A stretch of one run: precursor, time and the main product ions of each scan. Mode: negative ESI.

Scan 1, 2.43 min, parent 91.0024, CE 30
m/z, rel. int.
75.188, 89
68.187, 100
59.099, 90

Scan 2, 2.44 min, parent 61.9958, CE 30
m/z, rel. int.
61.987, 100

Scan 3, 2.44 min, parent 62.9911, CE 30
m/z, rel. int.
62.991, 29
62.984, 100

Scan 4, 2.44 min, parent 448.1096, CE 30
m/z, rel. int.
61.987, 100

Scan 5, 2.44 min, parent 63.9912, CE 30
m/z, rel. int.
63.991, 100

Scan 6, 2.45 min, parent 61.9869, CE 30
m/z, rel. int.
61.987, 100

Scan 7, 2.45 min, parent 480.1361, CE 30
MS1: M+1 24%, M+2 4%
m/z, rel. int.
61.987, 100

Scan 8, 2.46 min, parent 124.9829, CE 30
m/z, rel. int.
87.414, 28
61.987, 100
57.289, 22

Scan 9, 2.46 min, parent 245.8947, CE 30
m/z, rel. int.
245.895, 45
199.901, 43
61.987, 100

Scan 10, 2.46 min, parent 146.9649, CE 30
m/z, rel. int.
87.007, 3
61.987, 100

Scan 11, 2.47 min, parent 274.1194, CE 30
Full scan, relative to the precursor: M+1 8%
m/z, rel. int.
61.987, 100

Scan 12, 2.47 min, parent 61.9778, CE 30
m/z, rel. int.
61.987, 100

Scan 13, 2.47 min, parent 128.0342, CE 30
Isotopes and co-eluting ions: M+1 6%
m/z, rel. int.
128.034, 100
59.094, 3
54.914, 2

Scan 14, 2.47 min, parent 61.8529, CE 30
m/z, rel. int.
61.987, 100

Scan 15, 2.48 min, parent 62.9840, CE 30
m/z, rel. int.
62.991, 31
62.984, 100

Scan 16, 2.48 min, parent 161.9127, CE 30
m/z, rel. int.
161.913, 27
115.920, 100
61.987, 13

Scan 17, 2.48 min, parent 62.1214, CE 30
m/z, rel. int.
61.987, 100

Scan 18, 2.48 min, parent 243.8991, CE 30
m/z, rel. int.
243.899, 45
197.906, 44
151.913, 2
61.987, 100

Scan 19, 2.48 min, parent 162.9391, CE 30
m/z, rel. int.
116.920, 15
61.987, 100

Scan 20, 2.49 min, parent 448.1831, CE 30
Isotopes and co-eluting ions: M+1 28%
m/z, rel. int.
61.987, 100

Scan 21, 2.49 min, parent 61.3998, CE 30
m/z, rel. int.
61.853, 55
61.724, 41
61.582, 49
61.399, 100

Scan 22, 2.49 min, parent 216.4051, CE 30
m/z, rel. int.
188.894, 100
162.640, 26
124.890, 36

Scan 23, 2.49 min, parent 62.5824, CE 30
m/z, rel. int.
62.991, 1
62.984, 4
61.987, 100

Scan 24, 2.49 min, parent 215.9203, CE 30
m/z, rel. int.
167.599, 100
128.031, 86
115.341, 89
110.464, 88

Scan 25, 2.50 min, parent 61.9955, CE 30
m/z, rel. int.
61.987, 100

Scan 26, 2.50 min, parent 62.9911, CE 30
m/z, rel. int.
62.991, 30
62.984, 100

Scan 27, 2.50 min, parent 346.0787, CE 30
m/z, rel. int.
61.987, 100

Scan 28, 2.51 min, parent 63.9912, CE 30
m/z, rel. int.
63.991, 100

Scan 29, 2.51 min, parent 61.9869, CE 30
m/z, rel. int.
61.987, 100

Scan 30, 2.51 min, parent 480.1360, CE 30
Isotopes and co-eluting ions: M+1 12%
m/z, rel. int.
61.987, 100

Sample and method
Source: Arabidopsis thaliana
Mass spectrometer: Thermo Q Exactive HF hybrid Orbitrap
Method: HILIC amide, negative mode
Material: plant tissue
Data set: Arabidopsis Nit1 knockout metabolomics
Repository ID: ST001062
